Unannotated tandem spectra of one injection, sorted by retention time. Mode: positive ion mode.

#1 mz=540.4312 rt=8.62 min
107.0801 | 23; 175.1445 | 27; 233.9546 | 27; 238.1380 | 32; 257.2702 | 23; 274.1664 | 30; 283.3044 | 23; 309.2906 | 35; 310.2849 | 30; 311.2806 | 23; 386.4670 | 23; 409.7920 | 27; 488.0461 | 23; 540.4269 | 100.

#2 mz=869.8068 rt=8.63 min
126.0537 | 30; 184.0719 | 52; 217.0993 | 24; 226.9507 | 45; 304.2950 | 24; 352.2418 | 24; 361.1859 | 24; 445.3597 | 32; 512.4896 | 26; 534.4841 | 100; 535.4868 | 79; 732.5074 | 30; 733.4659 | 24; 762.5125 | 28.

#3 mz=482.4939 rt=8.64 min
98.0560 | 14; 162.0126 | 14; 240.9234 | 14; 283.2679 | 14; 298.1363 | 14; 311.2907 | 22; 359.2413 | 20; 401.9578 | 13; 421.4570 | 14; 448.1379 | 14; 450.4672 | 100; 451.1070 | 14; 451.4705 | 23; 471.7417 | 13.

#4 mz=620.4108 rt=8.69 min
133.0862 | 70; 134.0941 | 62; 144.0780 | 78; 147.0825 | 68; 150.0863 | 59; 345.6910 | 57; 377.2051 | 58; 417.2619 | 59; 418.8765 | 90; 474.8096 | 57; 550.6125 | 91; 595.6583 | 70; 612.4594 | 61; 620.4044 | 100.

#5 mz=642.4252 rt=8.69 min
96.9602 | 33; 103.0417 | 43; 226.9496 | 55; 265.1324 | 39; 273.1855 | 37; 285.3197 | 34; 372.2806 | 36; 386.8773 | 40; 511.3235 | 40; 603.3846 | 36; 620.5287 | 34; 639.5131 | 74; 640.5795 | 34; 642.4285 | 100.

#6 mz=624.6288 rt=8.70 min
99.0532 | 20; 133.0987 | 22; 178.8755 | 23; 311.2936 | 37; 318.3134 | 19; 338.2662 | 49; 340.3537 | 29; 345.3324 | 29; 367.2550 | 25; 450.2585 | 24; 620.9003 | 20; 621.3317 | 27; 622.5351 | 59; 624.6236 | 100.

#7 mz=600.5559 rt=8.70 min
163.1387 | 29; 272.9456 | 23; 283.2573 | 30; 331.1802 | 24; 423.2844 | 28; 432.3803 | 28; 500.8223 | 25; 533.6909 | 25; 534.4714 | 24; 538.5063 | 27; 538.5558 | 24; 598.3944 | 68; 598.8929 | 36; 600.5554 | 100.

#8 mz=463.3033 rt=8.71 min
198.9506 | 26; 216.0632 | 34; 248.7946 | 33; 252.1786 | 36; 329.2397 | 36; 342.1836 | 36; 351.1774 | 100; 384.2688 | 44; 394.0621 | 44; 423.2480 | 27; 444.2566 | 27; 451.1922 | 38; 461.3887 | 27; 463.3003 | 95.

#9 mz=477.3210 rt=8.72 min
129.1045 | 38; 153.0524 | 38; 154.0572 | 38; 157.1013 | 37; 174.1116 | 37; 235.1335 | 51; 253.0669 | 60; 323.1474 | 38; 337.9655 | 34; 365.1951 | 52; 366.1943 | 100; 381.8009 | 34; 389.3110 | 52; 477.3221 | 88.

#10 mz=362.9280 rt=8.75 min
149.0648 | 37; 158.9622 | 100; 184.0800 | 45; 187.1381 | 48; 189.0776 | 46; 225.0124 | 42; 226.9532 | 55; 245.7202 | 44; 293.1744 | 36; 300.8882 | 39; 323.2311 | 64; 341.2336 | 90; 360.3056 | 40; 361.2040 | 48.

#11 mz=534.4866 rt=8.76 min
77.9636 | 15; 184.8948 | 13; 200.2010 | 15; 227.8798 | 14; 228.2376 | 32; 229.2329 | 14; 256.2625 | 100; 257.2656 | 44; 309.2722 | 16; 309.3013 | 14; 432.5009 | 13; 464.3029 | 13; 532.8607 | 36; 534.4838 | 31.

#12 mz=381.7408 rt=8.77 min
105.1176 | 21; 108.1180 | 20; 157.0466 | 23; 179.1125 | 24; 227.1448 | 23; 245.0847 | 26; 272.2466 | 25; 293.1609 | 25; 324.2246 | 21; 343.1953 | 100; 343.2625 | 27; 361.2003 | 29; 365.2686 | 22; 379.3362 | 31.

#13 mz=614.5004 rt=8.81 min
116.1002 | 7; 158.9640 | 7; 217.2487 | 6; 256.2630 | 9; 308.2525 | 7; 310.2882 | 7; 312.3236 | 28; 313.3273 | 15; 329.2430 | 28; 331.2492 | 10; 338.1409 | 9; 492.4636 | 15; 493.4767 | 9; 614.4979 | 100.

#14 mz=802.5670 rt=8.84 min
146.9807 | 10; 184.0720 | 100; 185.0844 | 5; 204.0892 | 8; 425.8093 | 6; 619.4641 | 6; 641.5434 | 6; 743.4853 | 10; 744.4565 | 5; 744.4984 | 7; 745.5167 | 8; 746.5045 | 7; 800.6285 | 6; 802.5554 | 16.

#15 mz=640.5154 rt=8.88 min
148.1146 | 15; 173.1324 | 23; 293.1850 | 16; 338.3429 | 43; 339.3497 | 16; 344.3048 | 15; 356.3529 | 15; 445.3241 | 15; 474.1349 | 16; 477.3098 | 32; 488.3368 | 16; 534.3862 | 15; 638.4775 | 26; 640.5159 | 100.

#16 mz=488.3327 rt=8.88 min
188.1001 | 14; 215.0326 | 11; 233.1099 | 14; 303.1653 | 11; 308.9005 | 12; 309.1861 | 10; 353.2621 | 10; 376.1984 | 11; 376.3335 | 10; 389.3350 | 12; 400.8551 | 10; 430.2045 | 12; 431.3660 | 10; 488.3299 | 100.

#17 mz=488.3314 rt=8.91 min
144.0758 | 32; 165.0907 | 23; 166.0838 | 22; 218.7702 | 22; 226.9470 | 22; 228.2343 | 23; 235.0909 | 23; 288.9162 | 33; 348.3036 | 25; 416.8930 | 21; 428.2469 | 24; 485.1244 | 24; 485.3303 | 26; 488.3337 | 100.

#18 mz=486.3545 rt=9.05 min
147.0150 | 19; 152.1524 | 16; 222.0415 | 18; 228.2412 | 21; 230.2485 | 15; 262.0987 | 26; 275.1978 | 15; 312.2953 | 17; 361.3329 | 19; 374.2275 | 55; 375.2325 | 16; 377.2437 | 16; 483.3860 | 19; 486.3510 | 100.

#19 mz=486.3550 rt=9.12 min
156.0757 | 8; 216.9203 | 6; 262.1071 | 17; 286.0422 | 8; 361.8511 | 7; 363.1045 | 8; 374.2299 | 66; 375.2325 | 26; 376.2383 | 7; 387.2685 | 6; 407.3432 | 8; 409.2844 | 9; 445.0151 | 8; 486.3556 | 100.

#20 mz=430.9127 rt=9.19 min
112.9565 | 60; 121.0992 | 36; 148.0855 | 36; 150.8404 | 31; 158.9621 | 100; 226.9530 | 41; 232.2754 | 31; 241.2204 | 33; 301.8747 | 44; 311.2902 | 43; 326.1183 | 37; 326.2404 | 40; 429.3053 | 45; 429.3382 | 40.

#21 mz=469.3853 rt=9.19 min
116.0510 | 11; 117.0387 | 15; 117.9312 | 5; 151.9539 | 7; 172.1098 | 15; 172.1280 | 19; 230.2459 | 7; 318.7895 | 12; 361.8479 | 14; 400.2139 | 10; 409.9372 | 11; 449.2552 | 16; 469.3867 | 100.

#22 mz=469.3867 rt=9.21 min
135.0519 | 13; 143.8396 | 15; 149.0528 | 13; 162.9358 | 16; 215.0850 | 20; 287.0396 | 12; 287.0632 | 12; 301.8713 | 12; 304.1703 | 16; 343.1447 | 17; 388.7659 | 13; 466.7448 | 19; 467.2391 | 12; 469.3866 | 100.

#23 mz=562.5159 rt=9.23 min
108.0890 | 14; 158.9674 | 10; 159.1122 | 10; 208.1240 | 9; 226.9490 | 49; 256.2622 | 100; 257.2615 | 24; 257.2869 | 21; 261.1805 | 10; 271.8890 | 10; 284.2026 | 9; 284.2943 | 55; 495.3987 | 10; 562.5158 | 73.

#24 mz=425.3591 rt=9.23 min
104.1208 | 27; 149.1305 | 19; 153.1257 | 24; 227.0579 | 23; 240.0295 | 15; 295.1430 | 25; 320.8491 | 25; 338.2913 | 18; 341.1691 | 27; 342.1764 | 18; 385.1819 | 32; 388.4052 | 18; 419.3047 | 29; 425.3594 | 100.

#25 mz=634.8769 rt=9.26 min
179.0307 | 16; 203.1414 | 21; 226.9526 | 100; 244.0086 | 15; 245.1097 | 14; 253.1050 | 18; 294.9427 | 26; 302.2550 | 14; 332.9568 | 14; 362.9258 | 19; 493.4218 | 16; 631.5078 | 14; 631.5978 | 14; 632.4578 | 19.

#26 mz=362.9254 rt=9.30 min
131.1009 | 22; 157.0963 | 22; 158.9621 | 100; 159.1165 | 29; 179.0326 | 20; 185.0435 | 19; 193.1000 | 19; 215.0032 | 17; 301.8988 | 18; 319.1588 | 18; 345.3143 | 19; 356.8032 | 22; 361.1519 | 17; 361.2693 | 19.

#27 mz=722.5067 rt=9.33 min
164.0052 | 18; 171.1141 | 18; 184.0713 | 100; 203.1780 | 17; 361.2698 | 35; 362.2756 | 29; 364.2659 | 16; 585.5183 | 42; 586.5315 | 22; 679.4589 | 25; 683.2268 | 27; 686.2350 | 23; 720.5842 | 19; 722.5062 | 37.

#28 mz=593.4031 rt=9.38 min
47.0280 | 15; 94.0988 | 14; 140.9606 | 15; 149.0697 | 19; 159.9738 | 14; 188.0344 | 18; 211.0639 | 15; 213.0765 | 25; 226.9493 | 15; 336.3237 | 19; 479.2655 | 35; 534.3718 | 17; 591.3893 | 58; 593.3962 | 100.

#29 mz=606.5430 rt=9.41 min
165.1339 | 12; 221.1151 | 11; 257.2671 | 12; 300.2874 | 25; 301.2978 | 14; 382.1508 | 11; 434.2523 | 16; 493.2770 | 32; 494.2769 | 13; 545.3819 | 19; 547.3955 | 12; 599.4953 | 11; 604.4032 | 16; 606.5410 | 100.

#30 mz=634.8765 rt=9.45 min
64.0306 | 13; 123.0417 | 18; 158.9586 | 14; 213.1031 | 16; 226.9504 | 100; 226.9813 | 15; 227.9579 | 13; 237.1600 | 19; 275.1125 | 15; 283.2585 | 31; 294.9338 | 32; 348.2479 | 17; 407.8418 | 13; 562.1449 | 14.

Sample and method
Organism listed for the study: Bryozoan and Tunicates
MS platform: maXis
Study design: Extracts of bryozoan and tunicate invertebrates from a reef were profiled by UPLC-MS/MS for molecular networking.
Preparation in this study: Invertebrate extracts analysed by UPLC-MS/MS on a maXis instrument.
Method: UPLC-MS/MS, maXis
Material: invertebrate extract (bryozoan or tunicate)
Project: Moorea Reef Invertebrate Interactions UPLC MS/MS
